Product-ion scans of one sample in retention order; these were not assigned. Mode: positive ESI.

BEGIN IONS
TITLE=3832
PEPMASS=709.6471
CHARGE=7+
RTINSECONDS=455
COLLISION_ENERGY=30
344.1300 56
585.2544 83
656.3637 61
773.9088 61
774.3991 64
778.4002 60
785.4092 55
787.3333 62
822.4076 56
830.8933 100
831.4059 85
907.4688 54
916.3751 80
1042.5127 65
END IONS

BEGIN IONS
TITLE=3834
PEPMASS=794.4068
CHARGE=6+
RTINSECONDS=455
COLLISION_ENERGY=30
649.8417 43
714.3622 41
717.3777 38
722.8725 100
723.3712 98
723.8727 38
773.9088 43
778.1531 44
789.3653 60
823.4375 37
828.4354 40
913.4879 45
1042.5127 41
1444.7234 54
END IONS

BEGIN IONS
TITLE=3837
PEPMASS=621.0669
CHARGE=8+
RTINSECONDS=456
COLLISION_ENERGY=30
344.1300 50
442.2346 68
585.2544 100
586.2629 52
656.3637 58
769.6588 54
787.1239 47
787.3334 66
916.3752 65
959.4882 53
1042.5128 65
1059.5433 52
1820.4772 48
4183.9907 56
END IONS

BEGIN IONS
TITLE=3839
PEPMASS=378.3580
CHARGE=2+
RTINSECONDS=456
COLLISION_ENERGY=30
58.0659 85
84.0819 3
140.1438 100
141.1469 6
322.2977 5
365.3120 7
378.3618 18
391.3268 4
477.4324 5
504.4525 31
505.4546 8
616.5804 30
617.5877 12
642.5889 6
END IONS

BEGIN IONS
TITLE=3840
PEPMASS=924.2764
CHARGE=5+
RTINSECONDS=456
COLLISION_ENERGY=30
355.1597 19
819.4406 28
822.4300 22
831.4287 23
977.5255 25
1025.5157 22
1031.8680 29
1042.5128 19
1062.7891 21
1101.5771 27
1170.6165 38
1316.6750 100
1317.6624 71
1318.6763 27
END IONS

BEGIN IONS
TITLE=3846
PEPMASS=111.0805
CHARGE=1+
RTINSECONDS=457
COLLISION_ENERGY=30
55.0551 29
69.0712 14
70.0661 22
93.0706 20
111.0809 100
END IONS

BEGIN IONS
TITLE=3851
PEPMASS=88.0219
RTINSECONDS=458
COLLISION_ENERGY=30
56.0505 3
60.0817 2
68.0503 3
69.0706 8
70.0661 100
72.9987 8
END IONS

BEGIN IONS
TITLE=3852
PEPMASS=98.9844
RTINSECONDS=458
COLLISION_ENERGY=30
53.0394 1
55.0551 1
70.0656 2
71.0498 2
81.0706 1
88.0072 1
98.9844 100
END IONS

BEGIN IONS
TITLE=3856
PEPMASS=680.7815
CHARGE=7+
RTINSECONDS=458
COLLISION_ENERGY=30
442.2333 30
585.2486 68
649.8397 26
656.3607 33
685.3544 29
716.2958 30
721.3615 25
721.8582 21
729.8733 100
730.3798 62
730.8865 27
785.4079 29
787.3146 25
916.3544 30
END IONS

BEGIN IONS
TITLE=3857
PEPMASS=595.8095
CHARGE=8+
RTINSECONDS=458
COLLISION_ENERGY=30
417.2472 35
442.2346 34
525.2724 34
543.2817 36
585.2491 100
628.3774 43
656.3629 47
685.3604 31
716.2990 34
729.8736 42
730.3790 38
785.4059 45
901.4702 45
907.4688 29
END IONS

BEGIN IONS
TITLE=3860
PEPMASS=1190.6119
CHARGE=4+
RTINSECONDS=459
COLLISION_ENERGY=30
355.1585 34
1101.5693 32
1101.9235 33
1170.6129 31
1351.7070 31
1360.7129 33
1458.7273 100
1459.7351 66
1463.4430 33
1463.7616 46
1464.0804 40
1465.7836 45
1466.2587 37
1668.8849 33
END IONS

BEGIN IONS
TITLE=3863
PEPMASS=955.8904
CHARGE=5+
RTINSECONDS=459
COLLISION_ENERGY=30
355.1597 45
730.3754 56
803.3946 42
830.6793 48
977.5254 46
1036.5365 44
1102.5834 41
1106.5856 49
1107.5641 49
1170.6185 64
1369.7067 46
1441.7592 46
1458.7323 100
1459.7299 87
END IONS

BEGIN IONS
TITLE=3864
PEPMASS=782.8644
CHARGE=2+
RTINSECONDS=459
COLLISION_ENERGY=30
136.0753 39
262.0715 48
279.0994 62
585.3064 76
698.3917 34
813.4170 100
814.4138 34
985.4531 72
1042.4812 34
1142.5538 42
1170.5338 99
1171.5291 34
1241.6270 57
1242.6086 35
END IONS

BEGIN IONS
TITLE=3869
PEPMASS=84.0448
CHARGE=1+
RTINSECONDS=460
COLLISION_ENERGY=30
55.0552 3
56.0502 17
84.0453 100
END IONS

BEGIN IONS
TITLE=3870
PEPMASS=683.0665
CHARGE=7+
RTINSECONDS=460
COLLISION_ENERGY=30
442.2346 42
585.2544 88
641.3320 36
649.8418 37
650.3291 36
656.3637 51
685.3604 50
685.8542 45
721.8819 35
729.8658 88
730.3826 100
730.8871 36
785.4092 33
1042.5128 42
END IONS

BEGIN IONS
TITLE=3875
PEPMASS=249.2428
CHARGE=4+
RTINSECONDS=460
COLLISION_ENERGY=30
69.5638 28
84.0812 7
140.1438 100
141.1469 10
155.0691 6
161.0968 21
173.0809 10
204.1371 7
302.2843 13
358.3424 21
464.4194 23
465.4247 7
576.5439 15
603.5601 9
END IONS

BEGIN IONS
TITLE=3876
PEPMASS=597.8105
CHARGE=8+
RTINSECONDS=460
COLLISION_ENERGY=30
331.8964 63
364.6062 67
442.2258 87
585.2544 81
628.3616 90
640.0247 96
784.4290 89
785.4092 100
END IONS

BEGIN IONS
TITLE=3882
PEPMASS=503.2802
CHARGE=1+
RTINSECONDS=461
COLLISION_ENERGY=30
89.0603 6
114.0552 3
124.9241 1
129.1023 1
133.0864 4
142.0499 2
160.0599 100
161.0655 3
204.0873 2
292.1390 2
332.6894 1
395.6578 1
465.0820 1
END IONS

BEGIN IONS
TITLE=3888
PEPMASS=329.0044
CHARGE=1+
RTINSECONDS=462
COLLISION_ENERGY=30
72.9106 1
88.0761 1
89.0604 3
98.9844 100
174.9924 9
176.9901 3
238.0235 1
END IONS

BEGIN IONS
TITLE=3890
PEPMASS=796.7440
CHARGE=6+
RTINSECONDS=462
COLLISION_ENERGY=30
355.1597 43
442.2346 39
585.2544 48
656.3478 51
729.8762 100
730.3814 62
835.4451 46
885.8005 40
932.3676 47
956.1705 39
1028.5437 40
1040.5363 43
1170.6166 41
1458.7306 43
END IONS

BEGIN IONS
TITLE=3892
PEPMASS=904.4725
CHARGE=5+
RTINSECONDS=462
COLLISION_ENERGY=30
679.8760 47
680.3652 38
689.3552 41
886.3672 38
1032.5270 59
1033.5334 34
1041.2998 30
1041.5548 63
1041.8099 61
1042.0651 58
1042.2885 42
1174.6526 38
1358.7134 100
1359.7122 68
END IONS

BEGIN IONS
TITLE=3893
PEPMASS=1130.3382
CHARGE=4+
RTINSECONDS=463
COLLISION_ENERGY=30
1274.3610 17
1358.7134 100
1359.7106 66
1360.7583 25
1382.7305 19
1383.0719 19
1388.0614 29
1388.4048 84
1388.7484 92
1389.0920 75
1389.3867 42
1389.7306 25
1403.2423 19
1403.7454 17
END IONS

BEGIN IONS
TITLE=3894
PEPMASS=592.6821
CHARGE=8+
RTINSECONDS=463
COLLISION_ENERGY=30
391.1938 26
519.2853 35
569.2574 100
570.2651 27
648.3322 31
688.8622 33
776.3837 39
787.8978 97
788.3990 86
788.9003 34
905.4468 57
1018.5060 29
1119.5768 44
1248.6139 41
END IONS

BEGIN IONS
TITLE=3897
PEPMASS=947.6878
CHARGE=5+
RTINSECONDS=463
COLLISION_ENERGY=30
787.8959 42
788.3996 34
905.4424 46
944.4985 32
944.6913 32
1095.3251 33
1095.5658 91
1095.8065 100
1096.0818 90
1096.3228 67
1096.5638 34
1119.5781 29
1574.8241 48
1575.8300 36
END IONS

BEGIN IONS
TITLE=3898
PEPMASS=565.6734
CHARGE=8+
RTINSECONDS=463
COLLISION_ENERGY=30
560.3217 43
569.2580 100
671.3652 26
679.8767 78
680.3652 62
680.8693 31
689.3560 78
773.3138 31
802.4407 41
903.4852 70
904.4912 34
1032.5258 73
1033.5308 36
1358.7131 36
END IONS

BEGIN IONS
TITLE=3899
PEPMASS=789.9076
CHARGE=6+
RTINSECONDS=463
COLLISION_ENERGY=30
776.3839 30
787.8962 100
788.4000 82
886.3685 74
887.3655 33
905.4442 47
917.5067 26
935.0179 27
935.2620 34
935.5062 25
1018.5101 24
1119.5800 33
1248.6090 26
1574.8278 26
END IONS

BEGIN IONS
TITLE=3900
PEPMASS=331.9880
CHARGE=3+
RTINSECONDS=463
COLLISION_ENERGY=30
98.9844 5
140.1439 100
141.1470 10
371.8503 11
372.3475 5
427.9153 12
428.4108 6
464.4172 4
603.5619 18
604.5611 7
715.6895 18
716.6891 9
741.6920 4
742.6901 5
END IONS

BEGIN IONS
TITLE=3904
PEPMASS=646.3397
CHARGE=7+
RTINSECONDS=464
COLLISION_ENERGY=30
530.1940 33
560.3214 42
569.2574 79
679.8768 100
680.3652 69
689.3560 82
773.3105 36
802.4415 41
886.3647 71
903.4851 77
904.4914 35
1032.5247 75
1033.5320 39
1358.7142 50
END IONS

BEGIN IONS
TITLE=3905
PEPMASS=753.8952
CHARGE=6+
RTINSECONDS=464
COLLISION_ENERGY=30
569.2571 39
679.8609 82
680.3658 57
689.3571 63
773.3112 37
802.4425 36
880.9914 36
886.3688 100
887.3609 38
903.4866 61
1032.5248 66
1033.5319 36
1358.7164 65
1359.7129 48
END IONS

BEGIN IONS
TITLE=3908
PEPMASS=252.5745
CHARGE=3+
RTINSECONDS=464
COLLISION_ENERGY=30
57.0708 7
58.0659 100
98.9844 4
140.1435 60
141.1464 5
308.7915 17
309.2905 7
365.3124 21
366.3157 4
391.3326 4
477.4406 17
478.4408 5
503.4501 4
504.4487 5
END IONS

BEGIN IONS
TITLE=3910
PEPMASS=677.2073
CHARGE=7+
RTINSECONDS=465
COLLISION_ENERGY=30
519.2849 29
530.1932 23
569.2568 49
773.3109 29
776.4007 32
787.9160 100
788.3985 73
788.9020 38
886.3666 56
887.3623 25
905.4440 50
906.4252 23
1119.5800 33
1248.6090 28
END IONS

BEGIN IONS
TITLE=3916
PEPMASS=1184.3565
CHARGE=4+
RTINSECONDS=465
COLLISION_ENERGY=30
1184.3696 20
1374.7161 21
1403.2395 21
1454.7701 22
1455.0859 23
1460.1001 30
1460.4176 83
1460.7352 100
1461.1060 85
1461.4238 56
1461.7418 27
1574.8176 88
1575.8236 69
1576.8309 29
END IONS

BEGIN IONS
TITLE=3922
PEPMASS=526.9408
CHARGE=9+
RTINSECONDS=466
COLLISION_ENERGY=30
456.2036 78
519.2872 54
569.2562 46
648.3333 50
688.8623 37
739.3749 37
776.3838 58
787.8985 81
788.3970 67
905.4463 100
906.4330 38
1018.5123 38
1119.5824 61
1248.6107 41
END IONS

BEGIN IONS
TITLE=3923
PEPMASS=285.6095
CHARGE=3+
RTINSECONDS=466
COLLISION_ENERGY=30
70.1563 4
84.0819 3
140.1435 100
141.1466 8
302.2825 7
302.7834 4
351.3001 3
358.3431 5
464.4167 27
465.4246 8
490.4359 4
576.5449 10
603.5615 15
604.5646 5
END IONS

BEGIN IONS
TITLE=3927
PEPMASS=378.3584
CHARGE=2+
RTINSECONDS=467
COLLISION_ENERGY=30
58.0659 91
70.2401 6
140.1437 100
141.1473 7
322.2977 4
365.3138 7
378.3607 18
391.3268 4
477.4429 7
504.4522 30
505.4527 6
616.5807 39
617.5835 12
642.5890 6
END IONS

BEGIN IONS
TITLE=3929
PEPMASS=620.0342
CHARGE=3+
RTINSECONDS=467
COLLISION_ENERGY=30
171.1132 36
199.1087 37
330.2046 36
656.9192 30
742.9500 45
743.4496 39
750.9473 100
751.4532 81
751.9611 28
755.9480 48
756.4427 40
764.9581 34
765.4594 33
850.5038 23
END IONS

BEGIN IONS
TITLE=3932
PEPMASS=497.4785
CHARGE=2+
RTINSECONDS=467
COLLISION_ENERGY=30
70.3406 4
140.1438 100
141.1470 6
441.4161 9
441.9177 5
497.4852 8
603.5510 8
604.5598 3
715.6708 7
742.6919 24
743.6894 8
854.8153 32
855.8099 14
881.8136 4
END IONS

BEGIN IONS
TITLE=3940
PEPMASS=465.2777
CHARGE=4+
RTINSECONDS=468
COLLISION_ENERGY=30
132.1024 80
213.1382 100
300.0385 53
621.3825 65
621.8825 46
656.9229 50
657.4155 38
705.9233 31
706.4228 35
742.9498 38
750.9496 50
751.4556 44
755.9477 39
756.4433 32
END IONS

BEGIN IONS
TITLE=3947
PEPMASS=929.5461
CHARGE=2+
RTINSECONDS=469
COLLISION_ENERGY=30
226.1181 6
330.2009 11
742.9346 6
873.0130 14
873.5068 16
874.0174 6
907.5453 12
908.0369 13
908.5353 7
921.0488 9
921.5587 9
929.5411 100
931.0481 17
999.6056 8
END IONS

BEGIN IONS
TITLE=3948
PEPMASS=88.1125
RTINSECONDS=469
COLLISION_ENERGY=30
56.0506 3
68.0503 2
69.0706 5
70.0661 100
71.0691 2
72.0451 3
72.9987 9
END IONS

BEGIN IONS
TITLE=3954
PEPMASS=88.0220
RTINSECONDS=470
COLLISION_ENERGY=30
56.0506 5
69.0706 9
70.0661 100
72.9987 8
END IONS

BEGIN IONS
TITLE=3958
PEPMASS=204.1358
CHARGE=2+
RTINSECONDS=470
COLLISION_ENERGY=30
84.0811 36
86.0969 17
101.1082 3
103.0548 6
120.0810 100
121.0843 8
128.9506 4
129.1021 30
130.1059 2
132.1016 4
147.1124 10
243.1695 11
260.1951 19
261.2015 2
END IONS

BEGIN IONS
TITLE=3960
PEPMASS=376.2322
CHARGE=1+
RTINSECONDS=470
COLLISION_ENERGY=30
58.0659 41
72.9089 34
88.0762 31
97.0653 27
113.0601 34
129.1023 45
169.0868 100
183.1024 45
201.0764 31
END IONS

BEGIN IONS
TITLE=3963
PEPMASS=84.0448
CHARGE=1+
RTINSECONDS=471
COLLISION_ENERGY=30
55.0551 4
56.0506 19
56.9655 1
71.9530 1
84.0453 100
END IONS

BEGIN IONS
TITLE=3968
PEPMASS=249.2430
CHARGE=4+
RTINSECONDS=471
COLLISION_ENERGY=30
140.1439 100
141.1469 9
245.7217 4
302.2792 11
302.7839 6
358.3424 18
358.8441 8
464.4177 26
465.4254 7
490.4376 6
576.5456 16
577.5459 5
602.5654 5
603.5615 7
END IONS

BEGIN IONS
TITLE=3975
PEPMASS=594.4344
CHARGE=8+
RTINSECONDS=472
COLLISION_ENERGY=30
530.2783 24
530.6143 39
533.3024 39
569.2570 91
570.2668 35
786.4122 29
790.4225 43
794.9039 100
795.4202 57
795.9312 36
919.4612 32
1003.0601 23
1262.6221 30
2009.7705 25
END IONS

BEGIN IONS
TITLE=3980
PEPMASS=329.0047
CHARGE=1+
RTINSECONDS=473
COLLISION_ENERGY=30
57.0708 1
58.0659 2
72.0816 5
84.9723 1
98.9843 100
115.0763 1
125.0607 2
140.1439 2
163.1107 1
171.1492 3
174.9923 11
176.9901 5
181.1234 1
183.1048 1
END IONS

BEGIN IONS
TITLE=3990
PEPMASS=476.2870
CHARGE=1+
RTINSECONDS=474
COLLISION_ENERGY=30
71.0498 4
73.0656 4
87.0450 2
89.0601 6
103.0569 5
114.0597 15
115.0564 100
117.0916 3
133.0676 9
158.0866 8
159.0829 58
160.0870 2
202.1107 2
203.1088 21
END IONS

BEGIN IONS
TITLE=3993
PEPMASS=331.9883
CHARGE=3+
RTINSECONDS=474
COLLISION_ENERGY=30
140.1439 100
141.1469 8
371.8508 12
372.3541 5
427.9150 14
428.4111 7
464.4169 4
603.5623 19
604.5618 6
629.5746 3
715.6718 18
716.6889 8
741.6912 4
742.6891 6
END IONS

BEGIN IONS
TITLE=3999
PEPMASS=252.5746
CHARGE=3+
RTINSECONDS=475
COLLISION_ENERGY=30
57.0708 7
58.0659 100
70.3899 5
98.9845 10
140.1438 53
141.1469 6
197.1172 4
308.7933 17
309.2933 9
365.3137 17
366.3159 4
477.4436 16
478.4432 5
504.4504 4
END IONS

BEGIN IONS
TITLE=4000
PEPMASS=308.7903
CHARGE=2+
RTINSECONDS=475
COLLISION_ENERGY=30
58.0659 100
70.4044 4
89.0604 5
140.1439 65
141.1469 5
226.1787 7
252.1923 7
308.7933 13
365.3141 51
366.3168 11
391.3270 7
477.4422 24
478.4418 8
503.4590 8
END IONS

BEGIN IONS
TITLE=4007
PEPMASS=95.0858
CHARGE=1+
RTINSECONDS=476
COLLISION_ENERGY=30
55.0551 25
67.0551 85
74.8977 11
93.0706 24
95.0862 100
END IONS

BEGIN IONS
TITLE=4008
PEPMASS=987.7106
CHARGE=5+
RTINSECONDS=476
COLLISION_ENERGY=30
887.9786 25
888.4807 27
945.4893 24
984.3146 24
984.5197 25
984.9299 28
1106.5869 26
1141.3567 31
1145.3535 32
1145.6110 56
1145.8684 100
1146.0891 80
1146.3468 43
1146.6045 25
END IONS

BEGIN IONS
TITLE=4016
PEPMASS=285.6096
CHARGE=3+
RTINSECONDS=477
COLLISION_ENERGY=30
140.1439 100
141.1469 9
165.0905 7
251.1278 4
269.1372 4
302.2794 7
302.7837 4
358.3434 4
464.4176 27
465.4255 7
576.5461 10
577.5433 3
603.5621 14
604.5641 6
END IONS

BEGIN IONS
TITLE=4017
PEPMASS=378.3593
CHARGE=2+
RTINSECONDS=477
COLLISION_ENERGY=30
58.0659 72
71.0947 5
97.0653 5
140.1437 100
141.1469 5
334.1735 7
365.3205 5
378.3614 15
391.3342 4
504.4500 30
505.4513 7
616.5804 32
617.5820 9
642.5818 6
END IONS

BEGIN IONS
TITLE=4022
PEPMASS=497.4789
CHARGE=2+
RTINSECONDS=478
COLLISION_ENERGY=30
70.0661 4
140.1437 100
141.1465 6
441.4173 8
441.9177 5
497.4759 5
603.5592 6
604.5598 4
715.6883 6
742.6892 21
743.6871 8
854.8149 30
855.8113 13
881.8392 5
END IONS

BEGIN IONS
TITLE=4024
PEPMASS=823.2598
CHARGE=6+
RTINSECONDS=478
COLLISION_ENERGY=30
530.1947 26
569.2595 25
719.4048 23
835.4450 23
886.3661 67
887.3778 24
887.9498 100
888.4659 56
888.9591 39
976.5117 22
985.7808 21
1105.5459 30
1106.5526 27
1319.6759 22
END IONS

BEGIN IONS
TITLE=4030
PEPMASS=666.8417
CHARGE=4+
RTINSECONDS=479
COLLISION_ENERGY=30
187.0713 27
189.0871 20
215.1022 21
227.0661 93
245.0761 18
258.1098 31
286.1058 21
288.1175 28
316.1150 100
387.1521 33
938.5275 18
939.0186 20
982.0342 21
1090.5983 18
END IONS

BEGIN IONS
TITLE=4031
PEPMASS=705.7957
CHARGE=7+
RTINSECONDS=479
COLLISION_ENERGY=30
530.1972 36
569.2607 56
592.3139 27
719.4049 29
773.3170 42
789.4329 30
886.3497 74
887.3779 43
887.9554 100
888.4650 92
888.9595 36
977.4965 28
1105.5410 34
1106.5527 31
END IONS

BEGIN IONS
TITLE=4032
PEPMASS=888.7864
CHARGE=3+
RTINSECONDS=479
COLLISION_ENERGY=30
227.0660 30
245.0759 15
288.1172 14
316.1150 100
317.1182 13
387.1525 49
388.1523 10
967.0021 9
1017.0343 10
1066.5784 8
1090.0859 10
1090.5614 11
1091.0765 9
1139.6035 9
END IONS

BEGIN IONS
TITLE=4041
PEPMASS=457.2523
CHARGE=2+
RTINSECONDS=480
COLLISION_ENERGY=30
69.6703 33
70.0661 75
72.0816 15
84.0453 10
86.0968 100
130.0508 13
148.0612 32
171.1131 15
185.1640 61
213.1615 33
242.1510 17
243.1086 13
249.1098 11
356.1905 16
END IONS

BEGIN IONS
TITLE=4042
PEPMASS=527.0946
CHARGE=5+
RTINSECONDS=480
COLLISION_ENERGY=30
399.2347 29
530.9739 22
597.3361 21
621.3546 23
621.6926 35
657.3199 100
658.3300 42
695.8915 53
696.4003 31
722.9133 20
759.9301 21
760.4469 25
795.4629 42
795.9525 41
END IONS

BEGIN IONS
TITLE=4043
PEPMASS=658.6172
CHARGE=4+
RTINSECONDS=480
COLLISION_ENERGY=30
528.2804 32
557.3049 31
626.6025 30
658.6150 100
695.8886 70
696.4003 43
759.9499 42
760.4469 40
795.4581 93
795.9525 93
796.4639 51
886.4761 34
914.4576 31
931.5312 37
END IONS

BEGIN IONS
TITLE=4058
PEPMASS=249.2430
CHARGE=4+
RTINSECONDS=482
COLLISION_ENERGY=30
140.1439 100
141.1467 10
302.2792 11
302.7830 5
351.3004 4
358.3423 18
358.8449 7
464.4178 27
465.4250 7
490.4368 6
576.5460 15
577.5466 6
602.5656 5
603.5608 7
END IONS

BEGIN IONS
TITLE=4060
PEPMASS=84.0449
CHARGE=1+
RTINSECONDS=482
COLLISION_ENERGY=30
55.0551 3
56.0506 19
69.8879 2
84.0453 100
END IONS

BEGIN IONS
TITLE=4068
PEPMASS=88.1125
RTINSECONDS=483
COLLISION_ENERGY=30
56.0505 4
60.0817 3
68.0503 2
69.0706 3
70.0661 100
71.0691 2
72.0451 2
72.9986 8
END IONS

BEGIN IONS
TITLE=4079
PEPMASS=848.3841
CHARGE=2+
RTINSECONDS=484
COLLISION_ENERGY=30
136.0761 27
262.0720 40
279.0993 33
296.1242 27
716.3381 100
717.3430 34
829.4288 42
944.4447 69
945.4573 27
1116.4990 57
1273.5825 30
1301.5903 43
1302.5682 36
1372.6501 37
END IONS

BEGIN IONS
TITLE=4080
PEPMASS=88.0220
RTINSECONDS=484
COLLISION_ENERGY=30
56.0505 5
69.0706 9
70.0661 100
72.9987 10
END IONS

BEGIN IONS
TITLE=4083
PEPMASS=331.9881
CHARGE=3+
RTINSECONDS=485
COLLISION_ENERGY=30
140.1439 100
141.1469 8
371.8509 12
372.3475 5
427.9154 14
428.4116 8
464.4171 4
603.5486 19
604.5620 7
629.5748 3
715.6722 19
716.6899 9
741.6927 5
742.6899 5
END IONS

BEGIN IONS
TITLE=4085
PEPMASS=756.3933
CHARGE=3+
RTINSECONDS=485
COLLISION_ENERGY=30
157.1335 40
185.1286 100
186.1213 14
216.1352 57
219.1500 20
239.1524 20
248.1616 17
276.1342 29
284.1968 25
330.2681 14
496.2977 18
596.7827 17
995.4507 17
1135.6732 15
END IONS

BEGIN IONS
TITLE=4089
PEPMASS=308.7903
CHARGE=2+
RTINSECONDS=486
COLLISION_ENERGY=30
57.0709 27
58.0659 100
70.7655 11
140.1438 81
141.1469 7
179.0491 6
226.1795 7
308.7929 9
365.3140 46
366.3159 10
391.3342 6
477.4435 24
503.4525 6
504.4534 17
END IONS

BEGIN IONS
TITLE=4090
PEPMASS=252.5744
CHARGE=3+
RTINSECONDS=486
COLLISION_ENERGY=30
57.0708 11
58.0659 100
71.4858 5
98.9844 15
140.1437 55
141.1469 6
197.1172 6
226.1795 6
308.7924 13
309.2927 8
365.3124 20
391.3342 5
477.4451 17
504.4504 5
END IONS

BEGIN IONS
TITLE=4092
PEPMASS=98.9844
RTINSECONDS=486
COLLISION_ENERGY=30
55.0551 1
56.0502 1
70.0661 1
71.0498 1
83.0861 1
98.9844 100
END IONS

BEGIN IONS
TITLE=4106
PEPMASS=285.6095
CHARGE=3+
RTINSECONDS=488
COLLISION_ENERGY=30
140.1437 100
141.1465 7
165.0904 6
251.1283 4
269.1370 4
302.2785 7
358.3429 6
464.4173 27
465.4247 6
490.4359 4
576.5457 12
577.5431 3
603.5612 12
604.5598 4
END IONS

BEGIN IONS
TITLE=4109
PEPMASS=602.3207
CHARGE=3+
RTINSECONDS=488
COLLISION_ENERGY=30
129.1028 100
226.1536 16
231.1509 11
240.1341 19
277.1161 20
298.1403 10
315.1646 42
373.2212 9
376.1931 11
443.2597 13
520.2429 26
634.3197 8
1462.8083 8
1785.6960 8
END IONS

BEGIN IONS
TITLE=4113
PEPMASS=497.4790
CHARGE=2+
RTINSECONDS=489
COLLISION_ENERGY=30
69.5560 9
140.1439 100
141.1471 7
441.4170 11
441.9174 4
497.4851 8
603.5469 8
715.6693 7
742.6895 24
743.6901 8
854.8168 35
855.8107 14
880.8210 4
881.8136 4
END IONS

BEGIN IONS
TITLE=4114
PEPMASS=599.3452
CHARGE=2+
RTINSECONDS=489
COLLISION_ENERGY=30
84.0817 40
86.0969 20
129.1020 100
209.0914 32
226.1190 28
239.1490 20
240.1347 33
243.1445 12
260.1952 20
339.2066 22
354.1779 16
370.2439 10
371.2324 14
372.1907 10
END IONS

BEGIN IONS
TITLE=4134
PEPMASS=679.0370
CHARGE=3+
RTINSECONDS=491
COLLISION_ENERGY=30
183.1494 33
211.1452 19
217.1185 100
433.2108 23
524.2841 19
667.3123 17
778.3798 25
779.3901 18
794.4214 14
794.9313 16
803.9567 20
804.4542 15
847.4132 14
865.4061 20
END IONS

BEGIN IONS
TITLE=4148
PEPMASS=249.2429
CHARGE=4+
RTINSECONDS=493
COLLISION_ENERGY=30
140.1439 100
141.1466 9
245.7215 3
302.2792 13
302.7834 5
358.3430 19
358.8448 8
464.4179 23
465.4240 7
490.4386 7
576.5466 15
577.5440 5
602.5619 4
603.5618 6
END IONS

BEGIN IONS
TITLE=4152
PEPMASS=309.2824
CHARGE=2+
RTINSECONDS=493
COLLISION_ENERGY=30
57.0708 8
58.0659 100
140.1438 87
141.1469 7
253.2202 14
309.2820 12
365.3132 15
366.2943 28
392.3126 4
477.4324 7
478.4248 35
479.4290 11
504.4431 11
505.4297 4
END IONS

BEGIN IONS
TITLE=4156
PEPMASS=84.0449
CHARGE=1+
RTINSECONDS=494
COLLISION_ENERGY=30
55.0551 7
56.0506 20
56.9655 1
67.0551 1
71.9524 1
84.0453 100
END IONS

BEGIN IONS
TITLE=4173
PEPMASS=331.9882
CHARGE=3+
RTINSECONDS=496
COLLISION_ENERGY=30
140.1439 100
141.1468 9
371.8501 12
372.3537 5
427.9146 15
428.4113 7
464.4161 3
603.5612 18
604.5607 6
629.5734 3
715.6888 19
716.6886 9
741.6936 4
742.6886 6
END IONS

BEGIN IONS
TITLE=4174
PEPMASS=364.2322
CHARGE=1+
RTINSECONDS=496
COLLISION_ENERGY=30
58.0659 78
97.0653 52
101.0602 42
140.1439 32
152.0570 100
169.0868 48
END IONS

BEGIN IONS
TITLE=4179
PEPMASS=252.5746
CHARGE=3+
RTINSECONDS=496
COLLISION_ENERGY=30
57.0708 12
58.0659 100
71.3415 9
98.9843 25
123.0802 4
140.1436 52
141.1469 5
197.1172 9
308.7929 14
309.2927 6
365.3144 16
477.4424 12
478.4333 4
506.4661 4
END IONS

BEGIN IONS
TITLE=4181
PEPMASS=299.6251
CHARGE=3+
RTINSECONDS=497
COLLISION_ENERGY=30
70.1937 4
89.0604 4
133.0864 4
140.1439 100
141.1467 11
265.1410 3
323.3048 11
323.8059 6
367.3287 4
506.4679 32
507.4640 10
618.5912 13
619.5956 4
645.6077 6
END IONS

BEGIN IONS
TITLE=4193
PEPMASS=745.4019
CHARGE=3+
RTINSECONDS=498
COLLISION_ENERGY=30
183.1495 58
200.1036 100
201.0873 95
211.1451 47
218.1137 52
597.8201 38
778.3936 72
779.3849 36
803.4364 40
847.4088 38
852.9884 35
853.4838 37
865.4248 56
910.5063 35
END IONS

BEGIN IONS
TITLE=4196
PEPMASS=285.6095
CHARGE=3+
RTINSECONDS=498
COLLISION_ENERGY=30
140.1438 100
141.1464 9
245.7215 5
251.1283 4
302.2783 9
302.7834 4
358.3413 9
464.4178 28
465.4247 6
490.4359 4
576.5434 14
577.5432 5
603.5480 15
604.5598 4
END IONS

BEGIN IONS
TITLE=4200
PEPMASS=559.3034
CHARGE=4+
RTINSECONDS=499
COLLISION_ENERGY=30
171.1130 42
181.0980 31
183.1494 73
200.1040 91
201.0872 100
211.1451 32
433.2107 31
524.2841 32
538.2780 33
538.7877 35
650.2978 33
778.3798 65
852.4423 33
865.4061 36
END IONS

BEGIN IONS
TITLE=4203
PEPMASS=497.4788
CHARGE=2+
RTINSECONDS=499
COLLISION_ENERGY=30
69.6337 6
140.1437 100
141.1469 8
441.4162 10
441.9171 6
497.4752 10
603.5479 6
715.6701 7
742.6895 21
743.6893 8
854.8143 29
855.8104 16
880.8193 5
881.8136 3
END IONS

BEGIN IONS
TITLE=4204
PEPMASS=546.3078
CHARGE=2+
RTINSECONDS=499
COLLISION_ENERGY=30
86.0968 100
129.1019 24
136.0757 13
157.1333 59
185.1279 33
204.1339 19
242.1872 7
244.0932 11
278.1119 7
315.1314 18
407.1588 9
478.1950 13
631.3453 8
794.4055 13
END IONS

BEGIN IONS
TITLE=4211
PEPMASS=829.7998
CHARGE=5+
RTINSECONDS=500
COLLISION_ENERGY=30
288.1175 24
316.1150 100
317.1143 14
387.1521 66
388.1523 11
486.2190 11
1016.5421 10
1058.5299 8
1091.2131 8
1114.8734 9
1115.2275 13
1115.5446 8
1153.2246 8
1153.5591 8
END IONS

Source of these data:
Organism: Homo sapiens
Acquired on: Agilent 6545 QTOF
Strain: MDA-MB-231
Genotype: KDM2B knockdown (shKDM2B)
Extract: 80% methanol
Material: breast cancer cells
Sample: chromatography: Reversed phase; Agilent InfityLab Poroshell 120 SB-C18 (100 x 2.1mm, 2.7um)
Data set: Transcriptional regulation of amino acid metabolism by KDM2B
